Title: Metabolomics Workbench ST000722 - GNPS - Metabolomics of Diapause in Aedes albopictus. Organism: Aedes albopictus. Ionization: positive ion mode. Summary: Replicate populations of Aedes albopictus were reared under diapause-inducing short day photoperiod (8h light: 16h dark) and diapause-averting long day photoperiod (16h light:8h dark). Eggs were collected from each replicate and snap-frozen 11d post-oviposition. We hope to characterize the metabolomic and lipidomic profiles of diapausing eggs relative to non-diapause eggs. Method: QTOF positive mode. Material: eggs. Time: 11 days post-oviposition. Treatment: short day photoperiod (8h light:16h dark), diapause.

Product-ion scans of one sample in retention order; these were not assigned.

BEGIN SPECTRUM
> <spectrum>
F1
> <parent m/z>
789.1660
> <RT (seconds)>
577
mz, Intensity
184.0729, 29
517.4301, 26
519.4410, 39
545.4606, 26
546.4594, 12
547.4740, 100
548.4719, 36
549.4800, 18
604.5323, 11
770.7289, 13
END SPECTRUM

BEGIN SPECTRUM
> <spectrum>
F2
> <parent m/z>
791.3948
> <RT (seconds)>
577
mz, Intensity
311.2579, 19
312.2621, 10
492.4132, 7
519.4394, 84
520.4433, 64
547.4702, 100
548.4742, 79
574.4912, 8
576.5078, 7
774.6704, 12
END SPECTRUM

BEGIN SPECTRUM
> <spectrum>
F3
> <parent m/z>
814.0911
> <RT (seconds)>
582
mz, Intensity
507.4577, 26
519.4337, 42
543.4406, 100
547.4686, 43
549.4921, 65
571.4643, 41
573.4995, 87
575.5059, 27
796.7180, 29
797.6877, 29
END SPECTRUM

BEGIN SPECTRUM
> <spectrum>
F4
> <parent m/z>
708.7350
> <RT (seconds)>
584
mz, Intensity
294.3112, 3
311.2578, 17
312.3251, 3
339.2870, 6
340.3583, 3
396.4194, 3
672.7167, 3
673.6480, 59
690.7108, 100
691.6661, 25
END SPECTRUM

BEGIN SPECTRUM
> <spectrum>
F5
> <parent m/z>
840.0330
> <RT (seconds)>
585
mz, Intensity
88.1118, 100
519.4497, 42
521.4544, 48
552.5053, 46
566.4837, 52
578.5239, 27
579.5289, 73
580.5284, 88
597.4850, 49
822.7087, 40
END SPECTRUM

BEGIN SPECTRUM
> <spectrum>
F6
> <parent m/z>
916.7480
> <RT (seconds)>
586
mz, Intensity
88.1123, 7
595.4733, 8
597.4909, 30
599.5071, 9
601.5199, 23
603.5319, 89
605.5454, 10
615.4908, 8
617.5187, 100
899.7672, 45
END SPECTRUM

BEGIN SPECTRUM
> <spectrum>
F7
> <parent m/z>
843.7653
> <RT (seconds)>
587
mz, Intensity
544.4443, 43
546.4595, 42
547.4715, 27
548.4752, 47
571.4722, 34
572.4754, 63
600.5071, 52
601.5193, 50
602.5217, 100
826.7012, 55
END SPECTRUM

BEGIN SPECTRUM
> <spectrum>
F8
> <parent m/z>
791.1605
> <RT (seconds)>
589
mz, Intensity
237.2228, 10
493.4282, 12
519.4387, 100
520.4507, 35
521.4539, 33
547.4711, 95
548.4588, 13
548.4823, 20
549.4890, 39
550.4786, 10
END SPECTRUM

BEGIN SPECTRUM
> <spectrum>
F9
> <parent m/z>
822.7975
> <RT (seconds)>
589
mz, Intensity
522.4522, 3
547.4689, 6
548.4749, 33
549.4775, 76
550.4808, 100
551.4833, 66
577.5076, 3
578.5111, 5
579.5123, 3
805.7065, 8
END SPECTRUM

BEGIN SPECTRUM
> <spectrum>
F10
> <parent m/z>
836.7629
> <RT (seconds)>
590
mz, Intensity
88.1126, 27
399.3819, 11
520.4441, 7
549.4868, 31
550.4834, 10
551.5016, 22
575.5213, 8
577.5173, 100
579.5283, 17
819.7728, 16
END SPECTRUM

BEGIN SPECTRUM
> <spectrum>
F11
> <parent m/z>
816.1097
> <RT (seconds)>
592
mz, Intensity
519.4407, 23
543.4385, 20
545.4579, 56
547.4766, 28
549.4858, 17
573.4865, 49
575.5016, 100
577.5245, 23
762.7515, 18
780.7792, 19
END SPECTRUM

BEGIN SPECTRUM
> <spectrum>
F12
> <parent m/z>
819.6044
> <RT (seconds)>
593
mz, Intensity
519.4393, 35
520.4429, 40
522.4587, 21
546.4597, 14
547.4698, 92
548.4730, 100
574.4907, 17
575.5014, 46
576.5042, 59
802.6993, 30
END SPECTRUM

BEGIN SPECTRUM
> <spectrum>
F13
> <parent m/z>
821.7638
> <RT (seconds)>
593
mz, Intensity
521.4485, 18
522.4534, 16
547.4712, 20
548.4754, 64
549.4784, 100
550.4811, 84
576.5057, 20
577.5107, 34
578.5134, 31
804.7067, 13
END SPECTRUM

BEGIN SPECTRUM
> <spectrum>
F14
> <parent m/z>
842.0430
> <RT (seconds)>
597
mz, Intensity
287.2300, 31
520.4521, 23
521.4553, 100
547.4695, 28
569.4459, 37
573.4857, 43
577.5038, 24
599.5211, 47
601.5287, 60
825.7066, 59
END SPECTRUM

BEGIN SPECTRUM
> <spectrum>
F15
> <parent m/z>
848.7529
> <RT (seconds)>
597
mz, Intensity
548.4713, 7
549.4750, 12
550.4830, 12
551.4877, 9
574.4883, 10
575.4932, 21
576.4976, 26
577.5005, 19
831.7259, 11
848.7512, 100
END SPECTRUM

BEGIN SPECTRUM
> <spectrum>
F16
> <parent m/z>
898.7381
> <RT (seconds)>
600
mz, Intensity
597.4824, 7
598.4868, 24
599.4969, 52
600.5052, 84
601.5095, 100
602.5230, 20
603.5247, 22
627.5231, 11
863.7342, 8
881.7471, 86
END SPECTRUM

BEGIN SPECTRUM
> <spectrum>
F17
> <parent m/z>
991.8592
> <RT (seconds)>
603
mz, Intensity
547.4810, 34
548.4798, 37
550.4834, 39
702.6577, 21
825.6605, 23
825.7000, 43
956.8674, 20
974.6737, 100
974.7040, 88
974.8234, 29
END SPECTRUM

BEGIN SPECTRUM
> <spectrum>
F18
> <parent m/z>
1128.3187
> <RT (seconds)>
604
mz, Intensity
221.0821, 3
281.0497, 3
295.1072, 1
341.0161, 2
355.0702, 10
429.0881, 12
503.1086, 4
1111.2684, 2
1111.3148, 2
1128.3132, 100
END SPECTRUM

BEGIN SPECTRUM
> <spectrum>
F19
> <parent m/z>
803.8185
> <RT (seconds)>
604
mz, Intensity
521.4562, 7
547.4717, 56
549.4877, 100
575.5016, 7
577.5197, 3
749.7946, 3
767.7990, 12
785.7023, 4
785.8126, 17
803.8235, 22
END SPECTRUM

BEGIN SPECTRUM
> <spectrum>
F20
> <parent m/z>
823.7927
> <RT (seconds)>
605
mz, Intensity
523.4641, 10
547.4714, 8
548.4760, 37
549.4801, 74
550.4861, 99
551.4937, 100
552.4969, 86
577.5090, 8
578.5146, 10
806.7225, 9
END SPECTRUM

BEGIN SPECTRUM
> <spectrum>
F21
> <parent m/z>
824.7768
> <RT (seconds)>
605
mz, Intensity
524.4663, 7
548.4728, 17
549.4797, 46
550.4843, 80
551.4902, 100
552.4971, 92
553.4996, 58
578.5102, 7
579.5175, 7
807.7250, 7
END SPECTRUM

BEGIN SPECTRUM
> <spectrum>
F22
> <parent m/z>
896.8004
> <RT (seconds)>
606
mz, Intensity
203.1794, 6
269.2264, 8
287.2373, 12
311.2582, 8
339.2895, 8
575.5026, 100
597.4880, 36
599.5034, 3
625.5189, 37
879.7441, 31
END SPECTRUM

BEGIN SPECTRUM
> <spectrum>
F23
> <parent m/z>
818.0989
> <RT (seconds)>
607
mz, Intensity
519.4437, 8
521.4598, 3
545.4558, 3
547.4716, 100
549.4792, 2
575.5020, 19
577.5188, 6
801.7017, 3
END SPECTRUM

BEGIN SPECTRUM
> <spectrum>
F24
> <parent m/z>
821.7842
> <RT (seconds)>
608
mz, Intensity
521.4562, 21
522.4593, 33
547.4705, 61
548.4738, 86
549.4854, 75
550.4886, 100
576.5062, 20
577.5182, 35
578.5208, 67
804.7166, 11
END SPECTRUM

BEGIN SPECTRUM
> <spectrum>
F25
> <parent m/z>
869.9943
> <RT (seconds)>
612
mz, Intensity
547.4739, 22
548.4782, 40
549.4876, 100
550.4890, 21
551.5040, 64
573.4928, 20
597.4872, 71
598.4839, 17
599.5029, 47
853.7410, 24
END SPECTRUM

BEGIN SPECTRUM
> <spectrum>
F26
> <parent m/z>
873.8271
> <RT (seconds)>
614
mz, Intensity
573.4861, 78
574.4893, 100
575.5012, 70
576.5043, 91
578.5208, 53
599.5027, 40
600.5060, 66
601.5176, 70
602.5203, 98
856.7460, 90
END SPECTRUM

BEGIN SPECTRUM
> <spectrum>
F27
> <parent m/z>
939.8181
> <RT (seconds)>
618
mz, Intensity
59.0605, 4
575.5157, 2
603.5558, 1
838.7389, 2
853.7267, 2
854.6908, 4
854.7335, 42
879.7039, 2
922.8049, 1
939.8209, 100
END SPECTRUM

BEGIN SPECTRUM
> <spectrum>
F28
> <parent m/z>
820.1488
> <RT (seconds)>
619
mz, Intensity
521.4518, 14
547.4542, 14
547.4764, 47
548.4736, 41
549.4914, 100
575.5040, 13
575.5229, 4
576.5067, 5
577.5337, 8
803.7096, 7
END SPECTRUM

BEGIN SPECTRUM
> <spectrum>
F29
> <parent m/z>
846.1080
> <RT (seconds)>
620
mz, Intensity
546.4608, 3
547.4754, 45
548.4763, 3
549.4899, 14
573.4868, 20
574.4932, 11
575.5034, 100
603.5171, 4
603.5369, 6
829.7394, 5
END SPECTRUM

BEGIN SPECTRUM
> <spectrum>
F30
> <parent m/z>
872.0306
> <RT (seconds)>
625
mz, Intensity
550.4892, 29
551.4995, 19
573.4845, 100
574.4965, 23
575.5040, 90
599.4997, 38
600.4990, 42
601.5195, 92
854.7272, 30
855.7301, 25
END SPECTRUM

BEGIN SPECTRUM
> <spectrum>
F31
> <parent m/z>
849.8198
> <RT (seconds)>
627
mz, Intensity
548.4758, 21
549.4873, 60
550.4900, 83
552.5077, 20
575.5027, 70
576.5057, 100
577.5175, 64
578.5203, 92
606.5540, 25
832.7488, 13
END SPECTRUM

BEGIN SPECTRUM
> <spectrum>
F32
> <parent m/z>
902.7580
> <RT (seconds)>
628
mz, Intensity
600.5071, 13
601.5165, 56
602.5208, 94
603.5247, 100
604.5368, 66
605.5400, 66
606.5540, 6
607.5548, 7
867.7721, 9
885.7807, 56
END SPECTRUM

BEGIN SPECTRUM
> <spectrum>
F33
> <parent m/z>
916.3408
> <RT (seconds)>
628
mz, Intensity
610.8717, 5
611.8788, 52
612.8853, 47
613.8914, 19
614.8968, 2
916.3394, 100
END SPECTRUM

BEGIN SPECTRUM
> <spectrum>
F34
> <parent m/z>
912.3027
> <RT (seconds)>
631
mz, Intensity
591.5359, 10
607.8504, 17
608.8591, 16
609.8635, 17
610.8714, 15
611.8784, 7
612.8920, 4
613.5190, 3
895.7757, 4
912.3149, 100
END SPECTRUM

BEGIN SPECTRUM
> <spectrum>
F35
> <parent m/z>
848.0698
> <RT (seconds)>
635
mz, Intensity
547.4717, 25
548.4719, 44
549.4855, 29
550.4880, 9
573.4879, 5
574.4897, 12
575.4997, 80
576.5026, 100
577.5150, 35
830.7641, 5
END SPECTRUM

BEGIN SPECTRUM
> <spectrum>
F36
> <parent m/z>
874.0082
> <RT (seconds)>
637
mz, Intensity
573.4860, 27
574.4930, 50
575.5004, 100
576.5037, 46
577.5182, 11
601.5193, 30
602.5216, 56
603.5336, 34
856.7456, 16
857.7531, 8
END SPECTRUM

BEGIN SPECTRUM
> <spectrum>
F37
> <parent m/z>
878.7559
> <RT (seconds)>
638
mz, Intensity
575.5045, 18
576.5073, 49
577.5138, 77
578.5211, 100
579.5246, 99
603.5354, 26
604.5378, 73
605.5416, 84
606.5537, 45
607.5565, 51
END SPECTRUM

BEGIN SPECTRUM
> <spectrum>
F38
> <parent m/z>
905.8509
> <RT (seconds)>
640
mz, Intensity
576.5011, 9
602.5210, 11
603.5293, 33
604.5370, 72
605.5421, 100
606.5456, 91
607.5566, 23
608.5600, 17
634.5803, 10
888.8025, 17
END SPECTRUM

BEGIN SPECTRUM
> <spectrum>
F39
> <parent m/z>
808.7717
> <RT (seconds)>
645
mz, Intensity
184.0738, 8
535.4535, 5
535.5045, 26
537.4714, 4
537.5228, 40
549.4916, 18
563.5464, 8
565.5654, 16
791.7665, 4
808.7720, 100
END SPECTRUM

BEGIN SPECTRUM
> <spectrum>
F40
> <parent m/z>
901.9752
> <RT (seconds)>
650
mz, Intensity
265.2529, 2
600.5087, 3
601.5179, 50
602.5214, 100
603.5334, 73
604.5382, 41
605.5497, 4
884.7795, 17
END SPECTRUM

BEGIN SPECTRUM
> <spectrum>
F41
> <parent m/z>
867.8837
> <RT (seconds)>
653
mz, Intensity
253.2523, 4
578.6906, 3
579.5326, 73
580.5367, 100
582.1156, 3
865.0532, 3
END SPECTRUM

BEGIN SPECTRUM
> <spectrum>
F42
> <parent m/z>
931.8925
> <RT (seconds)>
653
mz, Intensity
573.4885, 25
574.4917, 40
601.5197, 56
602.5233, 91
631.5665, 54
632.5700, 98
633.5827, 55
634.5856, 100
660.6011, 54
914.8273, 36
END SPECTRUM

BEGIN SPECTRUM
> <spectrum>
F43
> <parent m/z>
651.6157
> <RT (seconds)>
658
mz, Intensity
203.1788, 2
243.2057, 2
349.3059, 2
363.3227, 17
369.3471, 20
375.3120, 3
375.3333, 2
395.3623, 6
634.6319, 2
651.6099, 100
END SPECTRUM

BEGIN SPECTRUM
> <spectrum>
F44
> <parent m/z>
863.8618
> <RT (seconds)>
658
mz, Intensity
564.5422, 27
565.5549, 52
566.5580, 100
575.5028, 14
576.5069, 27
589.5544, 23
590.5587, 53
591.5709, 17
592.5735, 39
846.7999, 23
END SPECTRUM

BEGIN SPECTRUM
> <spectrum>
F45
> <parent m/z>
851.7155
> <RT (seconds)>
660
mz, Intensity
549.4882, 7
550.4894, 13
551.4978, 20
552.5051, 33
576.5068, 4
577.5161, 49
578.5227, 100
579.5319, 9
580.5441, 15
597.4869, 2
END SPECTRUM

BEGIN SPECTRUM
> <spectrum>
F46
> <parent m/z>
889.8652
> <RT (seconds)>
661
mz, Intensity
577.5193, 7
589.5558, 27
590.5591, 51
591.5717, 44
592.5750, 100
601.5153, 11
602.5219, 20
607.5679, 6
633.5834, 8
872.8146, 31
END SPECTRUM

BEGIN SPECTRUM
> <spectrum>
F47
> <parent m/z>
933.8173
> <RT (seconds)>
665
mz, Intensity
575.5036, 39
576.5071, 56
603.5348, 37
604.5388, 60
633.5819, 63
634.5851, 100
636.6024, 27
660.6014, 26
661.6147, 40
662.6163, 75
END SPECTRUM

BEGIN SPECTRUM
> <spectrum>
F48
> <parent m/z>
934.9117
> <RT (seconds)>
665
mz, Intensity
576.5063, 43
577.5102, 42
604.5376, 44
605.5413, 48
633.5781, 38
634.5854, 76
635.5878, 100
661.6077, 31
662.6160, 50
663.6187, 68
END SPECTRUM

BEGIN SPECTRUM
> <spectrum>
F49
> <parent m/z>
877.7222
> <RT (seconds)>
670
mz, Intensity
575.5051, 10
576.5072, 22
577.5196, 57
578.5228, 100
580.5350, 3
603.5361, 26
604.5399, 57
605.5504, 10
606.5516, 24
860.7812, 5
END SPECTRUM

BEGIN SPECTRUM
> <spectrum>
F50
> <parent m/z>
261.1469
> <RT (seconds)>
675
mz, Intensity
98.9745, 100
140.0008, 60
141.0062, 48
159.0312, 13
160.0447, 52
END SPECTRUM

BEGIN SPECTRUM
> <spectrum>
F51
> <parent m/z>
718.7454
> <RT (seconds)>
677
mz, Intensity
184.0723, 4
193.1652, 2
245.2237, 5
263.2349, 14
281.2458, 7
577.5149, 100
603.5339, 8
718.7449, 32
END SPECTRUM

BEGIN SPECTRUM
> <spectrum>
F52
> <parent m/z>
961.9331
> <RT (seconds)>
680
mz, Intensity
575.5032, 37
576.5074, 55
603.5342, 24
604.5377, 39
661.6135, 50
662.6171, 100
664.6316, 25
688.6315, 29
689.6445, 30
690.6481, 70
END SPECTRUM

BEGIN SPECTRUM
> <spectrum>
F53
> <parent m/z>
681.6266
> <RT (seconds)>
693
mz, Intensity
327.3075, 2
495.2538, 2
496.2704, 9
517.4818, 2
551.3259, 2
552.3275, 11
608.3770, 7
608.4078, 11
664.4548, 55
681.6312, 100
END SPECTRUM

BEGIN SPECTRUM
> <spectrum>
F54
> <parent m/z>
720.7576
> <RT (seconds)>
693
mz, Intensity
219.2072, 9
237.2216, 15
255.2321, 32
265.2544, 12
283.2625, 37
578.4963, 7
579.5284, 77
605.5464, 17
703.7374, 18
720.7581, 100
END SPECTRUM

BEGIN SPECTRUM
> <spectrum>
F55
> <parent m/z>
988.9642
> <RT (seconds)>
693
mz, Intensity
549.4891, 10
575.5049, 34
577.5196, 10
603.5358, 55
659.6000, 8
687.6285, 15
689.6450, 100
691.6603, 18
715.6606, 21
717.6772, 48
END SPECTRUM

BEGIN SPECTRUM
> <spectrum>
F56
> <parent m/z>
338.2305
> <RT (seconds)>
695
mz, Intensity
59.0621, 100
60.0646, 26
60.0815, 46
149.0217, 12
256.2660, 9
279.1604, 8
280.1068, 7
321.1908, 5
321.2300, 7
321.2674, 5
END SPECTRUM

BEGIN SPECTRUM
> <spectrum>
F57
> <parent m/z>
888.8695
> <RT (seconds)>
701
mz, Intensity
59.0624, 3
589.5196, 8
589.5909, 32
591.6047, 23
601.5179, 3
603.5410, 3
615.6072, 12
617.6229, 33
871.8607, 6
888.8679, 100
END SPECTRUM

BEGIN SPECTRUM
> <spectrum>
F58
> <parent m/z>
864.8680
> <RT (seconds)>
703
mz, Intensity
257.2458, 6
565.5164, 3
577.5138, 6
591.5316, 5
591.5975, 3
609.6224, 5
847.8456, 100
864.8657, 31
END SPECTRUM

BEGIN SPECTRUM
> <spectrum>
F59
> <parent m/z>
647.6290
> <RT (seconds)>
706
mz, Intensity
71.0880, 1
85.0997, 1
189.1610, 1
605.6433, 1
647.6317, 100
END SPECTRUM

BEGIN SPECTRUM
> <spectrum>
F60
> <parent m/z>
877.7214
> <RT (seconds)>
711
mz, Intensity
575.5054, 11
576.5063, 21
577.5154, 56
578.5211, 100
603.5323, 23
604.5365, 57
605.5494, 13
606.5536, 22
860.7729, 5
877.7342, 3
END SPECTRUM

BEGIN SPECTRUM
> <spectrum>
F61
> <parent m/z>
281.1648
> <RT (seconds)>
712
mz, Intensity
121.0255, 3
122.0325, 4
123.0343, 3
149.0235, 59
150.0262, 83
151.0275, 100
205.0866, 3
206.0901, 9
207.0902, 18
281.1673, 25
END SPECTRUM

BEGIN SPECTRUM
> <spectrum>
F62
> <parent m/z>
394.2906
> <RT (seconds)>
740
mz, Intensity
116.1433, 100
149.0215, 15
150.0259, 18
151.0277, 26
152.0301, 7
168.0400, 5
169.0360, 4
281.1639, 6
316.9306, 4
377.3319, 6
END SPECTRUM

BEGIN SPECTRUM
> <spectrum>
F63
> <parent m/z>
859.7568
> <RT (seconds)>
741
mz, Intensity
59.0628, 4
413.2591, 2
575.4940, 1
577.5310, 1
602.5109, 1
758.5651, 3
774.0766, 1
774.5035, 1
799.3146, 1
859.7505, 100
END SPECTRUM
